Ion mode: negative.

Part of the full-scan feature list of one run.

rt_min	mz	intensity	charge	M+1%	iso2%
9.47	173.877	1.7e1	-	-	-
9.47	146.938	1.6e1	-	-	-
9.47	272.789	7.1e0	-	-	-
9.47	122.895	5.1e0	-	-	-
9.49	114.935	1.6e1	-	-	-
9.49	344.820	4.1e0	-	-	-
9.50	137.009	4.0e1	-	-	-
9.50	178.977	1.1e1	-	-	-
9.50	221.154	1.3e1	-	-	-
9.50	168.989	1.1e1	-	-	-
9.50	170.835	9.0e0	-	-	-
9.50	207.831	8.1e0	-	-	-
9.50	118.995	6.1e0	-	-	-
9.51	144.920	1.8e1	-	-	-
9.51	352.851	9.1e0	-	-	-
9.51	174.868	9.1e0	-	-	-
9.52	102.952	2.5e1	-	-	-
9.52	183.017	1.6e1	-	-	-
9.53	118.990	8.7e0	-	-	-
9.53	187.854	7.1e0	-	-	-
9.54	199.855	1.0e1	-	-	-
9.54	129.874	5.1e0	-	-	-
9.55	141.869	1.3e1	-	-	-
9.55	163.852	1.1e1	-	-	-
9.55	118.930	1.0e1	-	-	-
9.56	100.931	2.9e1	-	-	-
9.56	262.870	1.3e1	-	-	-
9.56	179.849	4.1e0	-	-	-
9.56	125.875	3.3e1	-	-	-
9.56	160.841	1.5e1	-	-	-
9.56	103.917	1.1e1	-	-	-
9.56	232.038	3.0e0	-	-	-
9.59	173.869	2.0e1	-	-	-
9.59	143.862	6.1e0	-	-	-
9.60	368.974	2.3e1	-	-	-
9.61	117.925	2.4e1	-	-	-
9.61	206.981	1.6e1	-	-	-
9.61	405.271	8.7e0	-	-	-
9.61	161.877	5.3e0	-	-	-
9.61	134.990	9.1e0	-	-	-
9.62	127.871	2.6e1	-	-	-
9.62	125.927	1.5e1	-	-	-
9.63	134.986	1.6e1	-	-	-
9.63	183.016	1.5e1	-	-	-
9.63	101.931	7.1e0	-	-	-
9.64	218.873	1.0e1	-	-	-
9.66	368.967	2.3e1	-	-	-
9.66	146.938	2.0e1	-	-	-
9.67	205.840	1.2e1	-	-	-
9.68	197.814	1.1e1	-	-	-
9.68	169.883	5.1e0	-	-	-
9.69	151.922	5.1e0	-	-	-
9.70	160.841	1.1e1	-	-	-
9.70	143.867	7.0e0	-	-	-
9.71	168.988	6.1e0	-	-	-
9.71	153.878	6.1e0	-	-	-
9.72	125.875	3.9e1	-	-	-
9.72	102.948	2.7e1	-	-	-
9.72	178.985	8.8e0	-	-	-
9.72	100.933	3.6e1	-	-	-
9.72	144.918	1.8e1	-	-	-
9.72	103.920	1.6e1	-	-	-
9.72	159.872	1.4e1	-	-	-
9.72	101.937	1.1e1	-	-	-
9.72	162.982	1.0e1	-	-	-
9.72	195.814	7.1e0	-	-	-
9.74	114.931	1.1e1	-	-	-
9.74	227.793	4.1e0	-	-	-
9.75	153.875	1.0e1	-	-	-
9.75	151.879	5.1e0	-	-	-
9.75	120.906	4.1e0	-	-	-
9.77	118.929	1.3e1	-	-	-
9.78	173.869	1.6e1	-	-	-
9.78	174.875	1.4e1	-	-	-
9.80	144.926	1.7e1	-	-	-
9.80	171.880	5.1e0	-	-	-
9.81	134.894	2.1e1	-	-	-
9.81	112.981	7.5e0	-	-	-
9.81	178.979	6.1e0	-	-	-
9.82	368.977	2.0e1	-	-	-
9.82	118.995	8.1e0	-	-	-
9.82	122.892	8.1e0	-	-	-
9.83	134.988	1.6e1	-	-	-
9.83	103.917	1.1e1	-	-	-
9.83	163.865	9.1e0	-	-	-
9.83	122.892	8.1e0	-	-	-
9.83	178.871	6.8e0	-	-	-
9.84	469.782	7.1e0	-	-	-
9.85	162.983	1.0e1	-	-	-
9.86	125.928	2.0e1	-	-	-
9.87	136.889	1.3e1	-	-	-
9.87	272.781	9.0e0	-	-	-
9.87	200.844	6.1e0	-	-	-
9.89	262.858	1.3e1	-	-	-
9.89	129.876	7.1e0	-	-	-
9.90	170.835	1.3e1	-	-	-
9.90	126.881	5.1e0	-	-	-
9.91	187.851	1.3e1	-	-	-
9.91	179.841	4.1e0	-	-	-
9.91	158.920	4.1e0	-	-	-
9.92	128.925	8.1e0	-	-	-
9.92	126.933	5.1e0	-	-	-
9.93	145.928	2.3e1	-	-	-
9.93	103.921	1.2e1	-	-	-
9.94	197.854	6.9e0	-	-	-
9.94	197.813	1.7e1	-	-	-
9.95	206.980	1.6e1	-	-	-
9.95	173.868	1.4e1	-	-	-
9.95	101.925	1.0e1	-	-	-
9.96	141.871	1.0e1	-	-	-
9.96	135.903	9.0e0	-	-	-
9.98	144.923	1.7e1	-	-	-
9.98	405.269	1.2e1	-	-	-
9.98	272.791	1.2e1	-	-	-
9.99	168.841	9.1e0	-	-	-
9.99	122.896	8.1e0	-	-	-
9.99	129.881	7.1e0	-	-	-
10.00	117.928	3.6e1	-	-	-
10.00	143.862	8.1e0	-	-	-
10.00	118.998	6.5e0	-	-	-
10.00	169.891	4.1e0	-	-	-
10.01	218.869	1.0e1	-	-	-
10.02	217.862	8.1e0	-	-	-
10.02	157.859	7.9e0	-	-	-
10.02	151.883	4.1e0	-	-	-
10.03	207.837	1.8e1	-	-	-
10.03	183.014	1.4e1	-	-	-
10.03	287.780	6.1e0	-	-	-
10.03	180.865	4.2e0	-	-	-
10.03	143.989	3.0e0	-	-	-
10.04	172.827	7.8e0	-	-	-
10.05	162.843	1.7e1	-	-	-
10.05	215.876	1.5e1	-	-	-
10.05	172.863	9.1e0	-	-	-
10.05	127.867	2.4e1	-	-	-
10.05	134.988	9.1e0	-	-	-
10.07	160.845	1.4e1	-	-	-
10.07	129.875	4.1e0	-	-	-
10.09	217.870	1.3e1	-	-	-
10.10	141.869	1.2e1	-	-	-
10.11	103.919	1.3e1	-	-	-
10.11	172.832	9.1e0	-	-	-
10.11	188.854	7.9e0	-	-	-
10.11	199.797	5.1e0	-	-	-
10.12	272.785	8.6e0	-	-	-
10.12	190.923	7.1e0	-	-	-
10.13	146.938	1.7e1	-	-	-
10.14	117.928	3.4e1	-	-	-
10.14	102.946	2.6e1	-	-	-
10.14	187.849	9.1e0	-	-	-
10.16	161.865	1.8e1	-	-	-
10.16	262.853	9.1e0	-	-	-
10.16	197.861	6.1e0	-	-	-
10.16	199.848	1.2e1	-	-	-
10.16	141.865	8.1e0	-	-	-
10.17	125.874	3.9e1	-	-	-
10.17	178.982	1.4e1	-	-	-
10.17	122.894	1.0e1	-	-	-
10.18	144.923	1.1e1	-	-	-
10.18	217.861	9.1e0	-	-	-
10.18	118.994	7.0e0	-	-	-
10.19	197.809	1.6e1	-	-	-
10.20	114.936	1.6e1	-	-	-
10.20	129.871	7.1e0	-	-	-
10.21	102.949	2.6e1	-	-	-
10.21	134.987	8.1e0	-	-	-
10.21	124.892	6.6e0	-	-	-
10.22	173.869	1.6e1	-	-	-
10.22	103.923	1.4e1	-	-	-
10.22	198.864	4.1e0	-	-	-
10.23	145.934	1.1e1	-	-	-
10.24	146.943	1.3e1	-	-	-
10.24	143.867	1.1e1	-	-	-
10.25	207.833	1.1e1	-	-	-
10.25	153.870	8.7e0	-	-	-
10.25	123.907	7.1e0	-	-	-
10.26	144.917	1.0e1	-	-	-
10.27	159.867	1.1e1	-	-	-
10.27	129.864	5.0e0	-	-	-
10.27	162.981	1.5e1	-	-	-
10.27	141.873	1.0e1	-	-	-
10.27	171.882	7.3e0	-	-	-
10.28	178.979	1.0e1	-	-	-
10.29	103.918	1.6e1	-	-	-
10.29	265.157	1.3e1	-	-	-
10.30	134.992	1.2e1	-	-	-
10.30	118.993	7.1e0	-	-	-
10.31	207.840	1.7e1	-	-	-
10.32	183.016	1.2e1	-	-	-
10.32	195.812	1.2e1	-	-	-
10.32	485.286	1.1e1	-	-	-
10.32	560.669	3.0e0	-	-	-
10.33	127.873	2.2e1	-	-	-
10.33	112.985	6.1e0	-	-	-
10.33	129.869	6.1e0	-	-	-
10.33	100.931	3.3e1	-	-	-
10.33	206.971	2.0e1	-	-	-
10.34	141.869	9.1e0	-	-	-
10.34	262.861	9.1e0	-	-	-
10.34	123.905	6.6e0	-	-	-
10.35	135.904	8.1e0	-	-	-
10.36	102.947	2.3e1	-	-	-
10.36	162.839	1.7e1	-	-	-
10.36	405.259	1.5e1	-	-	-
10.36	136.901	1.2e1	-	-	-
10.36	187.979	8.1e0	-	-	-
10.37	134.892	2.3e1	-	-	-
10.37	172.870	1.1e1	-	-	-
10.37	170.837	1.0e1	-	-	-
10.38	163.854	8.1e0	-	-	-
10.39	117.927	3.2e1	-	-	-
10.39	153.871	9.1e0	-	-	-
10.40	262.875	8.1e0	-	-	-
10.43	135.907	9.9e0	-	-	-
10.44	102.950	2.8e1	-	-	-
10.44	127.870	2.1e1	-	-	-
10.44	103.918	1.0e1	-	-	-
10.44	197.856	5.1e0	-	-	-
10.46	118.996	8.1e0	-	-	-
10.47	173.873	1.9e1	-	-	-
10.47	174.873	1.3e1	-	-	-
10.47	265.152	9.1e0	-	-	-
10.47	143.865	8.1e0	-	-	-
10.47	250.856	3.0e0	-	-	-
10.48	134.895	2.7e1	-	-	-
10.49	405.276	1.5e1	-	-	-
10.49	485.280	6.1e0	-	-	-
10.49	155.866	5.7e0	-	-	-
10.50	172.860	7.1e0	-	-	-
10.51	195.810	1.8e1	-	-	-
10.51	183.014	1.4e1	-	-	-
10.51	159.871	1.2e1	-	-	-
10.51	199.804	1.0e1	-	-	-
10.51	153.871	7.1e0	-	-	-
10.52	162.843	2.0e1	-	-	-
10.54	125.927	1.7e1	-	-	-
10.54	102.946	1.8e1	-	-	-
10.54	183.019	9.1e0	-	-	-
10.55	134.985	1.0e1	-	-	-
10.55	200.875	5.1e0	-	-	-
10.56	141.870	1.6e1	-	-	-
10.56	272.788	1.2e1	-	-	-
10.56	178.977	1.1e1	-	-	-
10.57	157.862	1.0e1	-	-	-
10.57	177.847	6.1e0	-	-	-
10.58	170.837	1.2e1	-	-	-
10.59	102.952	1.5e1	-	-	-
10.59	118.936	9.8e0	-	-	-
10.59	325.191	3.0e0	-	-	-
10.60	168.988	4.1e0	-	-	-
10.61	114.932	1.3e1	-	-	-
10.62	146.938	1.7e1	-	-	-
10.63	137.009	3.4e1	-	-	-
10.64	117.929	2.8e1	-	-	-
10.65	162.984	1.5e1	-	-	-
10.65	123.899	1.1e1	-	-	-
10.66	157.864	7.1e0	-	-	-
10.66	177.848	5.1e0	-	-	-
10.67	146.932	1.2e1	-	-	-
10.68	162.845	1.9e1	-	-	-
10.68	114.936	1.1e1	-	-	-
10.69	206.971	1.3e1	-	-	-
10.69	174.867	1.2e1	-	-	-
10.70	197.809	2.3e1	-	-	-
10.70	125.928	2.0e1	-	-	-
10.71	173.870	1.7e1	-	-	-
10.71	112.986	9.1e0	-	-	-
10.71	405.268	2.0e1	-	-	-
10.71	143.860	8.1e0	-	-	-
10.71	469.779	5.1e0	-	-	-
10.72	195.815	1.5e1	-	-	-
10.72	101.927	8.9e0	-	-	-
10.72	215.868	5.1e0	-	-	-
10.73	206.976	1.8e1	-	-	-
10.73	160.836	1.3e1	-	-	-
10.73	104.926	4.1e0	-	-	-
10.74	170.834	1.6e1	-	-	-
10.74	167.866	5.1e0	-	-	-
10.75	199.800	1.4e1	-	-	-
10.75	163.874	8.1e0	-	-	-
10.76	114.932	1.2e1	-	-	-
10.76	141.865	6.1e0	-	-	-
10.76	168.831	1.2e1	-	-	-
10.76	418.987	1.1e1	-	-	-
10.76	118.931	9.0e0	-	-	-
10.76	208.830	6.1e0	-	-	-
10.77	125.873	3.5e1	-	-	-
10.77	128.927	6.1e0	-	-	-
10.77	127.912	4.1e0	-	-	-
10.78	102.950	2.4e1	-	-	-
10.78	136.893	1.0e1	-	-	-
10.80	405.261	1.1e1	-	-	-
10.81	134.892	2.5e1	-	-	-
10.81	134.987	8.3e0	-	-	-
10.81	216.863	8.1e0	-	-	-
10.81	205.841	8.1e0	-	-	-
10.81	153.875	7.1e0	-	-	-
10.81	190.869	3.4e0	-	-	-
10.82	174.879	1.1e1	-	-	-
10.82	118.935	6.1e0	-	-	-
10.83	162.837	2.3e1	-	-	-
10.83	125.926	1.7e1	-	-	-
10.83	207.834	1.1e1	-	-	-
10.83	135.901	1.0e1	-	-	-
10.84	141.869	1.6e1	-	-	-
10.84	187.852	1.2e1	-	-	-
10.85	125.876	3.9e1	-	-	-
10.85	195.812	1.7e1	-	-	-
10.85	173.866	9.1e0	-	-	-
10.86	199.805	1.1e1	-	-	-
10.87	113.932	6.0e0	-	-	-
10.88	102.948	2.8e1	-	-	-
10.88	101.938	1.2e1	-	-	-
10.89	144.920	1.8e1	-	-	-
10.90	103.918	1.4e1	-	-	-
10.90	207.841	1.1e1	-	-	-
10.90	218.877	1.0e1	-	-	-
10.90	168.838	1.0e1	-	-	-
10.90	143.990	5.1e0	-	-	-
10.91	127.870	2.3e1	-	-	-
10.91	125.927	1.8e1	-	-	-
10.91	151.883	1.0e1	-	-	-
10.92	103.923	1.2e1	-	-	-
10.92	178.836	8.1e0	-	-	-
10.93	159.865	8.1e0	-	-	-
10.93	129.871	7.1e0	-	-	-
10.93	174.874	1.3e1	-	-	-
10.93	157.867	5.1e0	-	-	-
10.94	160.840	2.1e1	-	-	-
10.94	146.935	1.1e1	-	-	-
10.94	217.854	8.1e0	-	-	-
10.94	457.797	5.1e0	-	-	-
10.95	146.940	1.1e1	-	-	-
10.95	143.862	6.1e0	-	-	-
10.96	174.865	1.0e1	-	-	-
10.96	101.931	7.1e0	-	-	-
10.96	297.166	7.1e0	-	-	-
10.96	174.829	7.1e0	-	-	-
10.97	100.932	3.0e1	-	-	-
10.97	159.860	8.1e0	-	-	-
10.97	177.840	6.1e0	-	-	-
10.98	197.810	2.9e1	-	-	-
10.99	134.895	2.1e1	-	-	-
10.99	317.783	6.1e0	-	-	-
10.99	132.904	4.1e0	-	-	-
11.01	265.147	2.2e1	-	-	-
11.02	118.932	1.5e1	-	-	-
11.03	145.933	1.2e1	-	-	-
11.03	113.925	8.1e0	-	-	-
11.04	102.951	2.0e1	-	-	-
11.04	114.931	1.0e1	-	-	-
11.04	146.936	1.3e1	-	-	-
11.05	207.841	1.1e1	-	-	-
11.06	162.984	1.4e1	-	-	-
11.07	183.011	1.1e1	-	-	-
11.08	125.929	1.7e1	-	-	-
11.08	157.861	1.1e1	-	-	-
11.08	187.854	1.0e1	-	-	-
11.09	199.798	1.1e1	-	-	-
11.09	153.872	9.1e0	-	-	-
11.09	129.874	6.1e0	-	-	-
11.09	112.989	1.0e1	-	-	-
11.11	114.936	1.5e1	-	-	-
11.11	205.835	1.4e1	-	-	-
11.12	161.861	1.5e1	-	-	-
11.12	101.930	1.2e1	-	-	-
11.13	134.890	2.6e1	-	-	-
11.13	297.154	1.1e1	-	-	-
11.14	134.983	7.1e0	-	-	-
11.15	155.873	8.3e0	-	-	-
11.16	195.811	1.9e1	-	-	-
11.16	172.828	1.5e1	-	-	-
11.16	168.834	1.1e1	-	-	-
11.17	160.844	2.2e1	-	-	-
11.17	112.982	9.1e0	-	-	-
11.18	134.896	2.9e1	-	-	-
11.18	265.148	1.9e1	-	-	-
11.18	262.865	6.1e0	-	-	-
11.19	102.945	2.4e1	-	-	-
11.19	125.934	1.6e1	-	-	-
11.19	164.837	1.0e1	-	-	-
11.19	187.849	8.1e0	-	-	-
11.19	122.893	8.1e0	-	-	-
11.20	272.785	1.1e1	-	-	-
11.20	199.854	1.1e1	-	-	-
11.21	200.849	1.0e1	-	-	-
11.24	197.809	2.6e1	-	-	-
11.24	161.854	1.1e1	-	-	-
11.26	272.792	8.1e0	-	-	-
11.26	113.920	4.1e0	-	-	-
11.26	146.937	1.5e1	-	-	-
11.26	114.931	1.0e1	-	-	-
11.27	100.934	3.4e1	-	-	-
11.27	162.842	1.7e1	-	-	-
11.27	101.923	8.1e0	-	-	-
11.27	126.931	4.1e0	-	-	-
11.28	157.867	7.7e0	-	-	-
11.29	125.872	4.3e1	-	-	-
11.29	173.869	1.5e1	-	-	-
11.30	118.990	8.5e0	-	-	-
